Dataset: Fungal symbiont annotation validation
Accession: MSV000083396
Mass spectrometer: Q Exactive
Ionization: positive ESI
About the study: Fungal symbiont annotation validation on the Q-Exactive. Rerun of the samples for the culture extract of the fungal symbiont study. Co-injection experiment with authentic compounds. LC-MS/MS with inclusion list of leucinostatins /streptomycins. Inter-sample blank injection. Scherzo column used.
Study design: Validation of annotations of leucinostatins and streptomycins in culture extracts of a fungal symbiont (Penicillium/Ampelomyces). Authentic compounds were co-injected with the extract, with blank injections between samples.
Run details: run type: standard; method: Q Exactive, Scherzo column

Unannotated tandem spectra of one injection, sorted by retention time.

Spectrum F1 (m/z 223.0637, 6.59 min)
Mass: 223.0637; 176.9808; 199.9971; 209.0107; 155.9751; 221.0212; 111.9271; 134.1136; 137.1669
intensity: 100.0; 28.9; 26.2; 22.6; 21.0; 19.8; 19.5; 19.1; 17.1

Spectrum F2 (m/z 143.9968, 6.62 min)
Mass: 121.9661; 84.9598; 79.0180; 88.0232; 116.9717; 120.9649; 70.0128; 102.9704; 120.9809; 103.9555; 122.0189; 117.9792; 80.0162; 89.0215
intensity: 100.0; 75.2; 73.0; 29.3; 17.9; 16.5; 15.4; 15.3; 6.9; 5.6; 5.5; 4.5; 4.4; 4.2

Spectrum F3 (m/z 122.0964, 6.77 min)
Mass: 79.0180; 88.0232; 70.0129; 122.0963
intensity: 100.0; 30.3; 27.6; 11.2

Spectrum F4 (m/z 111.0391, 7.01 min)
Mass: 88.0043; 97.0095; 89.0020
intensity: 100.0; 45.4; 5.5

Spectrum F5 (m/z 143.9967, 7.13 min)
Mass: 121.9661; 79.0180; 84.9598; 88.0232; 116.9722; 120.9650; 70.0130; 102.9702; 80.0160; 103.9555; 122.0190; 120.9808
intensity: 100.0; 69.7; 47.5; 34.1; 14.4; 13.1; 13.1; 9.2; 8.7; 5.8; 4.5; 4.2

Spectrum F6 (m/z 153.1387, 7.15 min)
Mass: 153.1386; 89.0020; 98.0072; 117.9595; 100.0141; 88.0041; 70.9421; 135.9700; 101.0106; 71.9405; 111.9685; 112.9666; 112.0178; 140.9756
intensity: 100.0; 21.4; 11.4; 5.1; 4.4; 4.2; 3.0; 2.9; 2.6; 2.4; 2.1; 2.1; 2.0; 1.9

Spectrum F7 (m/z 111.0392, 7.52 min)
Mass: 88.0043; 97.0096; 89.0020
intensity: 100.0; 43.3; 5.5

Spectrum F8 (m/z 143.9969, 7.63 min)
Mass: 121.9661; 79.0181; 84.9599; 88.0232; 116.9720; 120.9648; 70.0127; 102.9700; 103.9556; 80.0161
intensity: 100.0; 58.0; 51.1; 29.5; 16.7; 15.3; 12.1; 10.1; 6.1; 4.4

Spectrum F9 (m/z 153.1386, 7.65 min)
Mass: 153.1386; 89.0020; 98.0072; 88.0043; 117.9596; 100.0140; 101.0112; 71.9406; 112.9668; 112.0179; 111.9684; 129.9788; 135.9700; 70.9421
intensity: 100.0; 21.7; 10.8; 5.0; 4.8; 4.2; 3.8; 3.7; 3.3; 2.6; 2.5; 2.5; 2.4; 2.3

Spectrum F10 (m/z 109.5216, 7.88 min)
Mass: 87.0041; 77.9990; 96.0093; 86.0064; 72.9373; 74.9979
intensity: 100.0; 14.2; 8.2; 6.3; 4.9; 4.2

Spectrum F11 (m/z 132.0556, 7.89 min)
Mass: 88.0043; 89.0020; 97.0096; 115.9641; 98.0072; 117.9595; 116.9721; 73.0287
intensity: 100.0; 51.3; 48.4; 26.3; 26.2; 12.6; 8.0; 6.6

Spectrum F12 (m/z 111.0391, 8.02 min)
Mass: 88.0043; 97.0095; 89.0018
intensity: 100.0; 45.0; 5.6

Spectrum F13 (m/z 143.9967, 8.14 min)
Mass: 121.9661; 79.0180; 84.9597; 88.0232; 116.9716; 120.9650; 103.9557; 102.9701; 70.0128; 117.9798; 80.0160
intensity: 100.0; 44.7; 30.0; 20.2; 16.0; 15.8; 7.7; 7.3; 7.1; 5.0; 4.7

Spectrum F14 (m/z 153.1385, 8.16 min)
Mass: 153.1385; 89.0020; 98.0072; 88.0043; 100.0141; 117.9594; 135.9700; 71.9406; 101.0114; 97.0095; 112.0177; 111.9683; 70.9420; 112.9667
intensity: 100.0; 25.1; 14.0; 6.8; 5.8; 4.9; 4.4; 4.1; 3.2; 2.8; 2.5; 2.4; 2.3; 2.2

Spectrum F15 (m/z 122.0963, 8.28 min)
Mass: 79.0180; 88.0232; 70.0129; 122.0963
intensity: 100.0; 33.4; 26.1; 21.8

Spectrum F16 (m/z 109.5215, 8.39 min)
Mass: 87.0041; 77.9989; 96.0093; 86.0064; 90.9477; 72.9374; 74.9978
intensity: 100.0; 12.8; 7.0; 5.1; 4.7; 4.1; 4.1

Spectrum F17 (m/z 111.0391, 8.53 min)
Mass: 88.0042; 97.0095; 89.0019
intensity: 100.0; 44.0; 6.5

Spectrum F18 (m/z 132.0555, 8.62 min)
Mass: 88.0042; 89.0019; 97.0095; 115.9640; 98.0072; 117.9594; 116.9721; 73.0286
intensity: 100.0; 48.7; 48.1; 27.0; 23.1; 11.7; 6.4; 6.1

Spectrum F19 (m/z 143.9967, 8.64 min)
Mass: 121.9661; 79.0180; 84.9598; 116.9718; 120.9650; 88.0232; 70.0128; 103.9554; 102.9702
intensity: 100.0; 36.7; 24.6; 21.4; 18.6; 12.9; 7.2; 6.9; 5.9

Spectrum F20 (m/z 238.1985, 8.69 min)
Mass: 91.0573; 133.1043; 93.0365; 73.0470; 79.0212; 215.1827; 75.0263; 77.0418; 115.0936; 210.9216; 105.0725; 151.1146; 71.0857; 178.9287
intensity: 100.0; 82.8; 23.2; 21.6; 17.2; 16.5; 15.5; 15.1; 15.0; 9.2; 8.0; 8.0; 6.7; 6.5

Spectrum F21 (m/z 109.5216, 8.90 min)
Mass: 87.0041; 77.9988; 96.0093; 86.0065; 74.9979; 72.9373
intensity: 100.0; 12.3; 7.6; 6.7; 4.6; 4.3

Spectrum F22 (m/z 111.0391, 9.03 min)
Mass: 88.0043; 97.0095; 89.0019
intensity: 100.0; 49.3; 5.9

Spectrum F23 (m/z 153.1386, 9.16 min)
Mass: 153.1385; 89.0020; 98.0073; 88.0043; 117.9595; 100.0142; 101.0116; 135.9699; 97.0094; 71.9405; 112.0181; 112.9667; 140.9754; 90.0006
intensity: 100.0; 36.5; 17.2; 8.7; 8.1; 7.6; 5.6; 4.5; 4.1; 4.0; 3.4; 2.8; 2.7; 2.1

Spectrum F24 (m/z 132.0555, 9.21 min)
Mass: 88.0042; 89.0019; 97.0094; 115.9640; 98.0071; 117.9593; 116.9721; 73.0286
intensity: 100.0; 48.9; 44.6; 26.9; 23.4; 12.2; 5.8; 4.8

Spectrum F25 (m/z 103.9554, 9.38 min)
Mass: 81.0144; 90.0194; 72.0092
intensity: 100.0; 59.0; 36.6

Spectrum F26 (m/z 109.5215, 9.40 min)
Mass: 87.0040; 77.9989; 96.0093; 74.9978; 72.9372; 86.0063
intensity: 100.0; 14.3; 7.8; 6.9; 4.5; 4.1

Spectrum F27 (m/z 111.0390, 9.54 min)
Mass: 88.0043; 97.0095; 89.0019
intensity: 100.0; 60.4; 6.0

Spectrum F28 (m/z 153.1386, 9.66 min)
Mass: 153.1385; 89.0020; 98.0072; 117.9595; 88.0043; 100.0142; 101.0107; 135.9702; 97.0095; 140.9752; 112.0180; 71.9405; 115.9639; 112.9668
intensity: 100.0; 42.2; 21.3; 10.6; 9.0; 8.2; 5.7; 4.1; 4.0; 3.6; 3.4; 3.4; 2.9; 2.7

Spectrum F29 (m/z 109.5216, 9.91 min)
Mass: 87.0040; 77.9989; 96.0093; 74.9979; 86.0064; 71.9405; 72.9373
intensity: 100.0; 13.6; 9.0; 8.3; 6.5; 4.5; 4.4

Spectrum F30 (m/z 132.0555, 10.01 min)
Mass: 88.0043; 89.0020; 97.0095; 115.9640; 98.0072; 117.9594; 116.9721; 73.0286
intensity: 100.0; 49.7; 46.3; 26.5; 23.6; 12.0; 6.2; 4.6

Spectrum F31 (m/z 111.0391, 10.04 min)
Mass: 88.0043; 97.0095; 89.0018; 106.0149
intensity: 100.0; 59.4; 6.3; 4.5

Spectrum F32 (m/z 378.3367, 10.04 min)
Mass: 378.3336; 151.0968; 71.0858; 73.0287; 85.1013; 167.0658; 192.1858; 299.9119; 89.0597; 119.0792; 88.0024
intensity: 100.0; 11.8; 11.3; 9.1; 8.3; 7.2; 6.5; 5.9; 5.9; 5.5; 5.0

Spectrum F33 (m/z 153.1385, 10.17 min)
Mass: 153.1385; 89.0019; 98.0072; 100.0142; 117.9594; 88.0043; 101.0112; 135.9700; 97.0094; 112.0179; 140.9751; 71.9405; 112.9665; 115.9639
intensity: 100.0; 39.3; 21.7; 9.9; 8.6; 8.1; 6.1; 5.3; 4.8; 3.2; 2.8; 2.8; 2.5; 2.2

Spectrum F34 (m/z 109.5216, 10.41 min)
Mass: 87.0041; 77.9989; 74.9979; 96.0093; 71.9405; 86.0064; 72.9373
intensity: 100.0; 15.3; 9.7; 9.6; 5.8; 5.5; 4.6

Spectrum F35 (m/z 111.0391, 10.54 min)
Mass: 88.0043; 97.0095; 89.0019
intensity: 100.0; 55.8; 5.0

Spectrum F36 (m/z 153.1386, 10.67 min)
Mass: 153.1386; 89.0020; 98.0072; 88.0042; 117.9595; 100.0141; 101.0112; 97.0093; 135.9699; 112.0178; 140.9756; 71.9405; 115.9640; 118.9673
intensity: 100.0; 37.4; 21.8; 9.8; 8.9; 7.8; 6.1; 4.8; 4.7; 3.1; 2.9; 2.7; 2.5; 2.1

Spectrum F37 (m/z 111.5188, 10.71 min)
Mass: 88.0043; 89.0020; 97.0095; 98.0072
intensity: 100.0; 54.0; 48.9; 24.4

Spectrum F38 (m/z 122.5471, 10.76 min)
Mass: 79.0180; 88.0232; 70.0128
intensity: 100.0; 40.2; 26.5

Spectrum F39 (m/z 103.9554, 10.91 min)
Mass: 81.0148; 86.1315
intensity: 100.0; 95.4

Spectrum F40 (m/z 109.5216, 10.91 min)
Mass: 87.0041; 74.9979; 77.9989; 96.0091; 71.9405; 72.9373; 86.0063
intensity: 100.0; 12.7; 12.5; 8.4; 6.3; 5.2; 4.2

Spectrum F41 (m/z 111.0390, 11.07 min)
Mass: 88.0043; 97.0095; 89.0021; 98.0069
intensity: 100.0; 59.0; 5.8; 4.6

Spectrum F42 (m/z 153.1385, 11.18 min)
Mass: 153.1386; 89.0020; 98.0072; 117.9594; 100.0143; 88.0043; 135.9702; 101.0113; 97.0095; 112.0177; 90.0008; 140.9755; 115.9641; 118.9672
intensity: 100.0; 31.0; 15.5; 7.3; 6.8; 5.7; 4.9; 4.2; 3.4; 2.9; 1.9; 1.8; 1.6; 1.6

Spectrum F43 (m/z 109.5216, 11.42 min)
Mass: 87.0041; 74.9978; 77.9988; 96.0092; 71.9405; 86.0063
intensity: 100.0; 15.5; 13.9; 8.0; 6.5; 4.1

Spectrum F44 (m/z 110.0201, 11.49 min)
Mass: 87.0041; 74.9978; 77.9989; 88.0043; 96.0091; 72.9375; 97.0095; 90.9480; 71.9405
intensity: 100.0; 12.7; 11.9; 8.8; 7.5; 5.5; 5.1; 4.5; 4.2

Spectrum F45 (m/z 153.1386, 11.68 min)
Mass: 153.1386; 89.0020; 98.0072; 117.9594; 100.0140; 88.0042; 101.0113; 135.9702; 112.0184; 140.9755; 97.0094; 115.9640; 90.0007; 118.9674
intensity: 100.0; 27.2; 12.5; 5.8; 5.8; 4.7; 3.7; 2.9; 2.1; 2.0; 1.9; 1.3; 1.2; 1.2

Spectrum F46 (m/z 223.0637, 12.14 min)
Mass: 223.0628; 155.9749; 177.9560; 102.1365; 74.0829
intensity: 100.0; 88.6; 55.9; 33.8; 31.5

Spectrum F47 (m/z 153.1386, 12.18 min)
Mass: 153.1386; 89.0020; 98.0073; 88.0043; 117.9594; 100.0142; 101.0107; 135.9700; 112.0178; 97.0095; 140.9755; 118.9673; 115.9643; 79.9968
intensity: 100.0; 21.0; 11.7; 4.6; 4.4; 4.3; 2.8; 2.7; 2.5; 2.4; 1.8; 1.2; 1.0; 0.9

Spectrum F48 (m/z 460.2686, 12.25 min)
Mass: 119.0856; 135.0804; 107.0856
intensity: 100.0; 22.7; 11.2

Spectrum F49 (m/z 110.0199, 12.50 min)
Mass: 87.0041; 77.9989; 88.0042; 97.0095; 96.0095; 90.9478; 93.0443
intensity: 100.0; 10.9; 7.1; 6.6; 6.4; 4.2; 4.1

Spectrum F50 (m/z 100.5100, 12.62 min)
Mass: 83.0857; 72.0810
intensity: 100.0; 28.7

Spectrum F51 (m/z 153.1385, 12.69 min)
Mass: 153.1386; 89.0020; 98.0072; 88.0043; 100.0145; 117.9594; 135.9701; 101.0111; 97.0097; 112.0182; 140.9754; 125.1069; 118.9672; 115.9639
intensity: 100.0; 13.2; 7.1; 3.2; 2.7; 2.5; 2.2; 2.1; 1.7; 1.6; 1.0; 0.7; 0.7; 0.6

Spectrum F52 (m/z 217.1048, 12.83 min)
Mass: 217.1044; 80.9480; 90.9765; 178.0707; 175.8676
intensity: 100.0; 82.6; 18.6; 5.6; 5.3

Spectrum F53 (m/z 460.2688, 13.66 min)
Mass: 119.0854; 135.0802; 107.0854; 149.6724; 100.4388; 74.2250
intensity: 100.0; 21.2; 11.9; 5.7; 5.3; 4.9

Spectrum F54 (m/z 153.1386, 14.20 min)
Mass: 153.1386; 89.0020; 98.0072; 100.0143; 117.9597; 88.0042; 101.0109; 135.9698; 97.0095; 112.0174; 118.9671; 96.0804; 111.0811; 148.9835
intensity: 100.0; 18.6; 13.0; 6.0; 3.9; 3.3; 2.7; 2.2; 1.8; 1.8; 1.2; 0.9; 0.9; 0.8

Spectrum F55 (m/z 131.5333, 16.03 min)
Mass: 73.0286; 88.0043; 97.0094; 121.9661; 115.9639; 89.0019; 116.9715; 74.0967; 98.0073
intensity: 100.0; 95.0; 48.3; 43.8; 23.6; 6.8; 5.1; 4.0; 4.0

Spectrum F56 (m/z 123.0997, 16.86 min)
Mass: 79.0180; 70.0129; 72.9374; 88.0232; 123.0996; 90.9477
intensity: 100.0; 34.3; 27.6; 23.6; 7.7; 7.1

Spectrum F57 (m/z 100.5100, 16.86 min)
Mass: 89.0020; 86.0037; 98.0072; 95.0089; 75.9456; 72.0811; 76.9986; 83.0860; 72.9375; 93.9559; 98.9612; 88.0042; 79.0215; 87.0014
intensity: 100.0; 74.8; 54.3; 33.8; 30.1; 22.7; 20.9; 11.8; 10.9; 9.5; 8.4; 7.0; 6.7; 4.8

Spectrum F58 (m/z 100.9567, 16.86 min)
Mass: 89.0020; 98.0073; 79.0180; 90.0008; 88.0232; 99.0062; 70.0130; 72.9374; 100.9566; 87.0014; 86.0038; 86.9411
intensity: 100.0; 49.8; 33.7; 19.5; 13.2; 8.9; 8.4; 7.8; 6.5; 5.5; 4.9; 4.6

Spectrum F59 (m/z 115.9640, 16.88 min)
Mass: 74.9378; 92.9990; 92.9482; 115.9641; 83.9938; 72.9375
intensity: 100.0; 31.9; 30.9; 19.6; 7.0; 4.6

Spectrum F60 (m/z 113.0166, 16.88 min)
Mass: 72.9374; 90.9477; 90.0008; 71.9406; 99.0060; 71.9296; 89.0020; 91.0011
intensity: 100.0; 30.2; 21.7; 17.5; 12.7; 6.0; 4.9; 4.5
